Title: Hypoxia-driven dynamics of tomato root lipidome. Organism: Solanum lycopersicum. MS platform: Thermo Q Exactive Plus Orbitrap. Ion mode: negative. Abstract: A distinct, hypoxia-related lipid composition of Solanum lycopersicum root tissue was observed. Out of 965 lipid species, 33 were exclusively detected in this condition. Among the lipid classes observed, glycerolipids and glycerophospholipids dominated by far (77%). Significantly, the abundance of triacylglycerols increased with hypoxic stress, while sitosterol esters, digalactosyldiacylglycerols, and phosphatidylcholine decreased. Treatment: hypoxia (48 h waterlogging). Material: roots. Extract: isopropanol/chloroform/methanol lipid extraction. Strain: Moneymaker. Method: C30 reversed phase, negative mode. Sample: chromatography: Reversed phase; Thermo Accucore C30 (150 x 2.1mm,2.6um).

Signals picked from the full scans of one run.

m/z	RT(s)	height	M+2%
113.925	9	6.5e5	-
117.918	9	3.9e5	-
114.933	9	3.8e5	-
144.917	9	1.0e5	-
100.924	10	5.1e5	-
115.915	10	8.8e4	-
113.925	14	5.6e5	-
101.940	17	3.2e5	-
117.924	18	1.1e5	-
115.879	18	8.8e4	-
115.879	19	7.9e4	-
133.922	20	4.3e5	-
100.924	20	4.3e5	-
115.915	21	9.3e4	-
144.916	21	1.0e5	-
115.960	22	8.0e4	-
144.979	22	7.9e4	-
144.928	23	9.1e4	-
100.924	23	4.5e5	-
117.918	23	3.5e5	-
101.940	23	2.8e5	-
115.878	26	7.7e4	-
190.927	27	3.5e5	-
146.922	27	1.9e5	-
101.940	28	2.9e5	-
113.925	28	5.2e5	-
100.924	28	4.2e5	-
117.918	28	3.2e5	-
144.917	28	9.4e4	-
144.866	29	8.1e4	-
128.034	30	1.1e5	-
101.940	32	2.9e5	-
144.916	32	8.6e4	-
146.937	32	8.6e4	-
134.920	32	9.5e4	-
144.928	33	8.5e4	-
102.930	33	8.0e4	-
113.925	34	5.0e5	-
190.927	34	4.1e5	-
117.918	34	2.9e5	-
117.924	34	1.1e5	-
146.937	34	9.9e4	-
117.935	37	3.0e5	-
134.920	39	9.2e4	-
113.925	40	4.5e5	-
187.097	42	4.4e5	-
293.176	42	3.8e5	-
131.034	42	2.8e5	-
173.081	42	2.7e5	-
117.018	42	2.3e5	-
159.065	42	1.7e5	-
207.836	42	1.2e5	-
205.839	42	1.2e5	-
195.810	42	1.2e5	-
137.023	42	1.2e5	-
221.081	42	8.9e4	-
145.086	42	8.0e4	-
113.925	43	4.3e5	-
100.924	43	3.4e5	-
101.940	46	2.3e5	-
144.917	47	9.0e4	-
101.940	49	2.3e5	-
113.925	50	6.7e5	-
131.914	50	5.5e5	-
100.924	50	5.1e5	-
133.922	50	4.9e5	-
135.893	50	4.4e5	-
117.935	50	3.9e5	-
181.888	50	3.6e5	-
117.918	50	3.3e5	-
114.933	50	3.1e5	-
215.868	50	2.8e5	-
130.928	50	2.3e5	-
150.888	50	1.4e5	-
135.901	50	1.0e5	-
144.916	50	1.0e5	-
332.992	50	6.0e5	-
365.018	50	4.6e5	-
261.914	50	2.5e5	-
183.897	50	2.3e5	-
260.916	50	1.8e5	-
165.836	50	1.3e5	-
132.867	50	1.2e5	-
173.868	50	1.0e5	-
112.988	50	8.3e4	-
200.019	51	4.2e5	-
113.024	51	2.9e5	-
335.099	51	2.6e5	-
112.978	51	1.3e5	-
268.031	51	1.1e5	-
251.885	51	1.1e5	-
189.003	51	1.0e5	-
670.249	51	9.4e4	-
241.134	51	9.3e4	-
328.119	53	7.0e5	-
108.901	53	6.9e5	-
111.007	53	6.6e5	-
254.905	53	6.4e5	-
358.130	53	5.6e5	-
358.083	53	5.5e5	-
